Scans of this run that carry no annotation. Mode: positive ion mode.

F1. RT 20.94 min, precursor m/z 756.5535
strong (>30%): 697.256
medium (5-30%): 474.242 478.327 522.261 573.258 615.018 615.597 622.781 695.804 738.378
weak (<5%): 495.949 504.041 696.335 726.497

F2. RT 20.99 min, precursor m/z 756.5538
strong (>30%): 697.094
medium (5-30%): 474.271 478.427 492.132 499.974 522.346 572.454 573.365 644.072 696.161 697.719
weak (<5%): 614.915 626.721 738.608

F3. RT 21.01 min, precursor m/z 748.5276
strong (>30%): 390.106
medium (5-30%): 292.178 359.083 388.083 730.227

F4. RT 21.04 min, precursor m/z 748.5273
strong (>30%): 390.106
medium (5-30%): 292.153 359.087 388.094 730.225

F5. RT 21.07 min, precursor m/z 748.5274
strong (>30%): 390.103
medium (5-30%): 292.247 359.099 388.091 730.158
weak (<5%): 563.317

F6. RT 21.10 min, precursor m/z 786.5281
strong (>30%): 444.183 601.360
medium (5-30%): 341.196 391.250 438.917 457.417 506.083 519.874 614.750 622.833 645.628 743.035
weak (<5%): 600.750

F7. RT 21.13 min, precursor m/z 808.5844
strong (>30%): 504.145 522.154 526.223 544.322 570.305 667.345
medium (5-30%): 476.194 479.465 494.291 495.459 528.236 554.375 569.156 625.342

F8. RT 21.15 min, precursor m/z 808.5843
strong (>30%): 504.104 522.251 526.258 544.254 554.179 667.215
medium (5-30%): 286.061 478.326 494.339 528.294 552.121 569.102 625.089 710.440

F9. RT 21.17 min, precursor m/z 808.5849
strong (>30%): 504.168 522.235 526.185 544.167
medium (5-30%): 339.349 477.962 478.504 494.074 522.956 551.234 570.122 667.080 749.283 781.064

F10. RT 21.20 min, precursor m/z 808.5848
strong (>30%): 504.167 522.116 526.169 667.294
medium (5-30%): 502.223 504.784 528.106 543.768 544.303 551.255 552.245 570.214 625.062 748.063

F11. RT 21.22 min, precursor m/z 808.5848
strong (>30%): 478.248 504.142 522.227 526.148 544.201
medium (5-30%): 338.949 494.111 552.250 570.117 625.217 667.452 721.452 772.556 790.227

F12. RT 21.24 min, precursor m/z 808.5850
strong (>30%): 504.188 522.187 526.176
medium (5-30%): 342.272 478.226 496.999 544.163 570.186 579.365 624.869 625.401 667.211 780.517
weak (<5%): 445.284

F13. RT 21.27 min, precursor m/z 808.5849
strong (>30%): 504.116 522.247 526.128 544.204
medium (5-30%): 338.953 447.994 468.443 477.986 493.865 502.117 552.305 570.300 572.312 625.148

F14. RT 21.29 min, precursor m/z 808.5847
strong (>30%): 478.318 504.254 522.141 526.166 570.007
medium (5-30%): 339.185 417.980 445.491 447.882 495.779 528.416 544.161 552.313 789.992

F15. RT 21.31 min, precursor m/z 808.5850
strong (>30%): 478.245 504.207 522.214 526.175 544.292 552.215 570.137
medium (5-30%): 494.045 521.371 550.896 625.236 694.106 748.302
weak (<5%): 570.787

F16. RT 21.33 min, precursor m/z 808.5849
strong (>30%): 504.169 522.189 526.223 625.359
medium (5-30%): 475.777 477.980 496.068 528.041 544.098 552.188 570.387 666.376 690.023
weak (<5%): 732.162

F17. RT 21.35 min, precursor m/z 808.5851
strong (>30%): 504.298 522.190 526.228
medium (5-30%): 478.319 552.224 570.065 570.631
weak (<5%): 419.156 450.321 477.437 494.695 496.061 544.011 624.249

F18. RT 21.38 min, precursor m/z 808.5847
strong (>30%): 504.080 522.145 526.176
medium (5-30%): 445.082 478.299 496.199 544.193 552.086 570.129 625.650 748.292
weak (<5%): 520.334 554.122 633.936

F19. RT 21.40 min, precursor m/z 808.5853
strong (>30%): 504.201 522.130 526.220
medium (5-30%): 478.089 496.262 520.372 544.090 552.083 569.965
weak (<5%): 401.125 537.268 572.671 625.282 721.742

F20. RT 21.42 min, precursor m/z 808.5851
strong (>30%): 504.058 522.113 526.190
medium (5-30%): 478.142 496.331 544.094 552.205 570.208 625.018
weak (<5%): 422.283 468.076 479.261 546.388 748.133

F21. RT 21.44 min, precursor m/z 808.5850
strong (>30%): 504.208 522.244 526.219
medium (5-30%): 478.262 496.052 525.654 544.109 552.259 570.180 625.409 667.165 690.204 765.197
weak (<5%): 548.709

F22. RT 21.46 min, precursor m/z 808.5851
strong (>30%): 504.175 522.182 526.146 552.199
medium (5-30%): 477.948 478.561 496.146 521.623 544.227 570.204 613.774 625.030 625.553
weak (<5%): 500.114

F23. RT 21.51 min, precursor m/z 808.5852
strong (>30%): 504.108 522.161 526.219
medium (5-30%): 478.294 496.132 544.194 552.276 570.077 625.342
weak (<5%): 339.177 521.604 551.090 554.466 745.298

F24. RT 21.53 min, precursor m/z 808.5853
strong (>30%): 478.194 504.112 522.136 526.245 552.066
medium (5-30%): 339.210 495.994 496.596 544.040 563.396 570.008 625.228 667.597 691.288

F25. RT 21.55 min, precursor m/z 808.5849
strong (>30%): 478.291 496.293 504.171 522.189 526.306 544.092 552.281
medium (5-30%): 520.248 525.780 551.702 570.173 625.151
weak (<5%): 401.160 494.133

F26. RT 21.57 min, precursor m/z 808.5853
strong (>30%): 504.284 522.162 526.155 552.281
medium (5-30%): 478.385 495.975 521.518 525.649 543.662 544.230 570.077 625.133 663.377 664.450

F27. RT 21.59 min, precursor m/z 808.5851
strong (>30%): 504.216 522.140 526.150 552.002
medium (5-30%): 339.109 478.024 494.242 496.008 544.131 570.207 774.428
weak (<5%): 447.922 475.886 601.077

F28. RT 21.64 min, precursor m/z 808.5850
strong (>30%): 504.422 522.200 526.174 544.082
medium (5-30%): 445.227 478.216 496.222 503.908 538.055 552.214 552.756 570.329 625.225 747.964

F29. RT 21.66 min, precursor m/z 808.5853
strong (>30%): 496.141 504.163 522.086 526.252 552.148
medium (5-30%): 478.158 525.717 544.315 570.043 623.263 625.363 667.268 691.060 749.419

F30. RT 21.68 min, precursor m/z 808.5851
strong (>30%): 478.282 504.147 522.136 526.170 552.171
medium (5-30%): 339.121 445.188 496.210 544.038 570.232 625.244 690.033
weak (<5%): 554.150 667.124

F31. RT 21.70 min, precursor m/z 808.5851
strong (>30%): 504.146 522.198 526.214
medium (5-30%): 339.203 478.294 496.260 544.185 552.160 570.076 625.279 666.889
weak (<5%): 598.124 606.120 789.177

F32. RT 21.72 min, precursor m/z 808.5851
strong (>30%): 504.217 522.095 526.145 570.169
medium (5-30%): 478.137 496.293 544.282 552.238 625.225
weak (<5%): 445.413 622.799 667.630 747.688 748.405

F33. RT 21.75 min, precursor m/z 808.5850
strong (>30%): 504.176 522.151 526.240 552.160
medium (5-30%): 445.108 478.164 494.341 496.001 544.027 569.840 625.529 763.061
weak (<5%): 339.054 625.006

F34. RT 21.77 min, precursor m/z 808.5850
strong (>30%): 478.158 504.090 522.140 526.201 544.208
medium (5-30%): 496.114 525.689 552.117 554.162 570.283 625.151 748.315
weak (<5%): 749.753 789.335

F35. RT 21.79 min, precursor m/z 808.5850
strong (>30%): 504.210 522.197 526.113
medium (5-30%): 339.204 478.341 543.850 552.163 569.876 624.927 749.368
weak (<5%): 269.152 495.955 570.464 625.476

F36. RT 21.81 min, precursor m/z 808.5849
strong (>30%): 504.183 522.169 526.140 544.282
medium (5-30%): 478.231 495.876 521.552 551.931 552.590 570.203 625.455 690.004 691.138
weak (<5%): 283.274

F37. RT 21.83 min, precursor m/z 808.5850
strong (>30%): 504.120 522.147 526.115 552.072
medium (5-30%): 478.079 544.008 570.177 625.151
weak (<5%): 356.163 447.505 470.371 496.076 747.179 789.730

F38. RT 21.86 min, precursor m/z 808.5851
strong (>30%): 504.221 522.053 526.238 544.158 552.182
medium (5-30%): 419.163 478.186 495.898 569.962 625.163 689.883 691.343 744.351 747.970

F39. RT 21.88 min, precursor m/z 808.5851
strong (>30%): 478.147 504.149 522.149 526.340
medium (5-30%): 461.667 496.352 525.766 544.219 552.167 569.553 570.400 625.430 634.077
weak (<5%): 741.664

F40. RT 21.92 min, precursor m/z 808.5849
strong (>30%): 504.157 522.111 526.225 552.278 570.221
medium (5-30%): 367.087 478.128 496.317 543.979 625.237 666.420 748.269
weak (<5%): 445.070 554.339

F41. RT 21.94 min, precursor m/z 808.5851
strong (>30%): 504.154 522.110 526.109
medium (5-30%): 478.165 496.322 544.205 551.841 552.377 570.115 625.055 748.283 748.976
weak (<5%): 339.391 749.545

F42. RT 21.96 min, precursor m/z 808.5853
strong (>30%): 504.263 522.125 526.428 552.189 625.398
medium (5-30%): 448.029 478.259 496.047 525.905 543.911 570.264 623.401 748.023 749.121

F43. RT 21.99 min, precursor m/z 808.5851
strong (>30%): 504.226 522.233 526.185
medium (5-30%): 339.111 478.259 496.087 520.107 544.343 552.237 570.227 625.350 691.897 748.303 749.193

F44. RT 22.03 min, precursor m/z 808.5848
strong (>30%): 504.157 522.193 526.187 552.199
medium (5-30%): 447.884 478.296 496.096 543.565 544.289 552.728 570.129 623.652 625.461 747.954

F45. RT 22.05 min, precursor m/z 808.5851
strong (>30%): 504.181 522.074 526.157 552.231
medium (5-30%): 478.183 495.951 496.498 544.158 570.331 623.053 624.535 625.147 666.465 690.809

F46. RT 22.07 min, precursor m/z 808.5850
strong (>30%): 504.157 522.110 526.225 552.210
medium (5-30%): 478.331 496.275 543.889 570.039 625.109 748.245
weak (<5%): 445.066 500.160 523.982 748.848

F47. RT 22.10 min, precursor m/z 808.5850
strong (>30%): 496.035 504.164 522.075 526.156 552.150
medium (5-30%): 236.813 339.162 478.150 544.082 624.842 625.417 747.910 748.516 749.295

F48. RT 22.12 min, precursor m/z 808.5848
strong (>30%): 478.258 496.212 504.155 522.306 526.388 552.165 748.290
medium (5-30%): 521.749 544.041 570.083 624.571 625.295 665.208 749.409

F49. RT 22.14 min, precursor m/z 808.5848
strong (>30%): 504.184 522.179 526.223 552.079 748.380
medium (5-30%): 478.013 495.918 496.427 544.152 570.221 624.349 625.553 747.807 749.281

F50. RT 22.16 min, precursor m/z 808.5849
strong (>30%): 478.239 496.188 504.152 522.326 526.200 748.097 749.115
medium (5-30%): 338.863 544.198 552.059 552.769 570.322 624.945 625.467

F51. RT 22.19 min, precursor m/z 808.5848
strong (>30%): 478.331 496.154 504.381 522.188 526.216 551.940
medium (5-30%): 339.239 503.838 544.108 624.469 625.183 748.002 748.520 749.102

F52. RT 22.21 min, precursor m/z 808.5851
strong (>30%): 478.160 504.261 522.184 526.193 748.206
medium (5-30%): 241.145 339.174 496.187 543.822 546.798 552.492 667.440 749.094 790.233

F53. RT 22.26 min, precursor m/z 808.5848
strong (>30%): 504.269 522.116 526.294 544.240 552.067 748.031 748.978
medium (5-30%): 478.413 496.196 525.719 570.521 625.276 666.958 749.499

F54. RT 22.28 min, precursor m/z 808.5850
strong (>30%): 504.125 522.288 526.208 748.287 749.088
medium (5-30%): 478.181 496.289 543.769 544.271 552.087 570.275 622.992 747.431 790.593

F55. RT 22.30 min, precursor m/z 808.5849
strong (>30%): 504.179 522.304 526.151 544.167 625.268 748.146 749.122
medium (5-30%): 478.488 496.069 551.594 552.357 562.346 570.170 624.330

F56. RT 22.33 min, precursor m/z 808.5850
strong (>30%): 478.110 504.233 522.152 526.127 544.274 748.240
medium (5-30%): 283.105 552.395 570.233 622.691 747.271 749.009 749.532 763.027

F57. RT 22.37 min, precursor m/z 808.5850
strong (>30%): 504.154 521.985 526.162 552.290 748.234
medium (5-30%): 478.119 496.014 522.499 544.205 570.191 625.416 653.395 749.223 789.434

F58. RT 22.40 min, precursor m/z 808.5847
strong (>30%): 478.253 504.309 522.143 526.166 552.229 748.231
medium (5-30%): 496.242 544.303 551.538 570.167 625.464 666.472 749.065 790.395

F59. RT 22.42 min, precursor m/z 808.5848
strong (>30%): 478.256 504.120 522.114 526.185 748.212 749.067
medium (5-30%): 282.936 496.140 544.145 552.251 570.299 604.941 624.968 625.474

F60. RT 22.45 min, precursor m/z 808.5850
strong (>30%): 504.300 522.284 524.109 526.272 552.058 570.095 625.247 748.280
medium (5-30%): 283.261 477.983 544.159 747.575 789.250 790.526

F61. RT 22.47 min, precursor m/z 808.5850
strong (>30%): 504.174 522.166 526.222 552.299 625.205 748.134 748.937
medium (5-30%): 339.260 478.405 524.012 544.306 624.119 674.119 749.512

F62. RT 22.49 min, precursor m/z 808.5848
strong (>30%): 504.259 522.045 524.150 526.197 544.045 748.125 749.244
medium (5-30%): 478.296 506.282 552.275 570.111 624.270 625.358 790.620

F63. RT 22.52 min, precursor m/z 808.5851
strong (>30%): 478.160 504.208 522.146 526.109 625.332 747.980
medium (5-30%): 505.952 524.295 552.165 570.077 624.157 748.578 749.196 790.367

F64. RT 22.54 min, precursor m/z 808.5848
strong (>30%): 522.158 524.288 625.308 748.143 748.897
medium (5-30%): 478.179 504.153 526.153 544.372 552.261 570.091 624.480 749.430 791.169

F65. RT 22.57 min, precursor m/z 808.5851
strong (>30%): 504.267 522.133 524.197 526.149 748.196 749.299
medium (5-30%): 478.235 496.162 506.201 544.120 552.241 624.262 625.227 747.037

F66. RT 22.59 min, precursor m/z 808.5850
strong (>30%): 478.268 522.084 524.137 526.278 748.212 749.079
medium (5-30%): 504.239 542.392 552.104 570.398 624.374 625.426 749.621 785.066

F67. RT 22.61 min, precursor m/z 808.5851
strong (>30%): 478.177 504.223 521.785 524.170 526.251 748.174 749.103
medium (5-30%): 522.296 542.052 552.114 570.376 624.177 624.967 761.732

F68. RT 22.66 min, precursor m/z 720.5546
strong (>30%): 464.185 478.309 482.076 496.061 578.314 579.122
medium (5-30%): 405.154 496.721 536.897 537.448 576.626 577.388 592.714 701.107

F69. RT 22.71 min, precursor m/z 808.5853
strong (>30%): 524.173 748.158 749.173
medium (5-30%): 478.311 504.210 506.123 522.383 526.142 542.198 552.287 624.374 625.250 747.321
weak (<5%): 496.156

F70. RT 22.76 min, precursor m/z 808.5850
strong (>30%): 522.155 524.174 748.181 749.167
medium (5-30%): 283.278 477.929 504.256 506.252 526.058 544.326 624.165 625.137 665.432 746.877

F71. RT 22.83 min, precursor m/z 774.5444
strong (>30%): 390.092
medium (5-30%): 292.117 385.107 756.190

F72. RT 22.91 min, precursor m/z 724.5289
strong (>30%): 364.146
medium (5-30%): 266.132 361.198 390.182 626.609 665.415
weak (<5%): 428.043 526.750 583.250

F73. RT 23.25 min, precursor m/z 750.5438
strong (>30%): 390.078
medium (5-30%): 292.197 361.091 732.209
weak (<5%): 364.166 609.184

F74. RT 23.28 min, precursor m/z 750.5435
strong (>30%): 390.091
medium (5-30%): 292.272 361.112 609.205 732.209
weak (<5%): 364.180

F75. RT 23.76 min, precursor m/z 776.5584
strong (>30%): 390.132
medium (5-30%): 292.305 387.112 635.250 758.295
weak (<5%): 388.383 389.289

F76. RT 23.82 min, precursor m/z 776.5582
strong (>30%): 390.073
medium (5-30%): 387.223 635.211 733.363 758.294
weak (<5%): 292.235 388.078 462.199

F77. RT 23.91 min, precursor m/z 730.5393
strong (>30%): 589.300
medium (5-30%): 266.213 360.984 464.129 632.445 712.201
weak (<5%): 278.917 466.083 514.500 607.500 670.750

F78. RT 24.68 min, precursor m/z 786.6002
strong (>30%): 504.228 522.225
medium (5-30%): 726.162
weak (<5%): 476.142 506.124 530.160 603.055 629.605 727.130 743.223

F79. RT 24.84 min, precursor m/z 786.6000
strong (>30%): 504.195 522.151
medium (5-30%): 521.530 603.266 725.003
weak (<5%): 503.583 550.139 556.446

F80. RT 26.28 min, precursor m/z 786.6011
strong (>30%): 504.199 522.138
medium (5-30%): 478.463 496.353 502.069 503.602 506.291 524.152 530.299 547.870 603.299
weak (<5%): 643.401 663.723 725.734

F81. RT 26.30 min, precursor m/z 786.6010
strong (>30%): 502.207 504.155 522.122
medium (5-30%): 478.260 503.551 506.182 520.397 524.068 530.482 548.183 601.336 603.333
weak (<5%): 496.164 743.538

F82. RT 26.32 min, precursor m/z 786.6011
strong (>30%): 502.206 504.156 522.086
medium (5-30%): 496.201 506.312 520.154 522.611 524.104 530.343 548.322 603.284 698.247
weak (<5%): 599.171 722.258

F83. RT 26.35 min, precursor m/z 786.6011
strong (>30%): 478.216 502.214 504.148 522.200 524.168
medium (5-30%): 445.535 448.073 496.012 506.069 529.957 548.203 603.255 629.523
weak (<5%): 476.112

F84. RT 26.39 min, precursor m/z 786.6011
strong (>30%): 502.135 504.238 522.185
medium (5-30%): 478.263 506.223 519.977 523.942 530.163 547.988 548.564 603.281
weak (<5%): 524.446 549.998 602.763

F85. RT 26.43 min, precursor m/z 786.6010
strong (>30%): 502.233 504.177 522.142 524.159 603.298
medium (5-30%): 478.291 506.318 530.340 548.321 699.184
weak (<5%): 402.978 532.241 551.428 726.098

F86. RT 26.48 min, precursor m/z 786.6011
strong (>30%): 504.209 522.158 524.110 603.184
medium (5-30%): 361.310 443.236 478.019 502.203 506.055 530.242 548.291 603.686
weak (<5%): 496.004 547.750

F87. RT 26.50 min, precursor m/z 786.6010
strong (>30%): 502.316 504.215 522.225 524.236
medium (5-30%): 478.263 506.077 506.589 521.623 530.229 548.264 603.274
weak (<5%): 473.682 603.787 750.892

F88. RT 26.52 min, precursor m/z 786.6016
strong (>30%): 478.142 502.178 504.244 522.153 524.244
medium (5-30%): 417.141 506.008 520.237 530.376 548.168 603.522 630.296 645.164 646.651

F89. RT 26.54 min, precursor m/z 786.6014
strong (>30%): 502.209 504.079 522.248 524.147
medium (5-30%): 476.389 478.144 506.124 530.300 548.302 603.207 603.707
weak (<5%): 495.927 601.295 768.794

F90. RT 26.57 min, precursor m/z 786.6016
strong (>30%): 478.275 502.089 504.193 506.379 522.186 524.121
medium (5-30%): 503.579 521.474 530.188 548.341 603.285 725.501 751.032
weak (<5%): 630.457

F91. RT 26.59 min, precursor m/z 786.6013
strong (>30%): 502.130 504.182 506.068 522.235 524.154 603.347
medium (5-30%): 478.351 496.205 501.478 504.691 520.218 530.256 548.246 727.060

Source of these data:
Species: Homo sapiens
Preparation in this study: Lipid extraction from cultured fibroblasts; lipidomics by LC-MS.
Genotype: PEX11 knockdown
Treatment: mock infection
Material: fibroblast cells
Dataset: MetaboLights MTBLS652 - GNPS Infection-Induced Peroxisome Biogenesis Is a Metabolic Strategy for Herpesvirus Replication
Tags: GNPS Metabolomics MetaboLights
MassIVE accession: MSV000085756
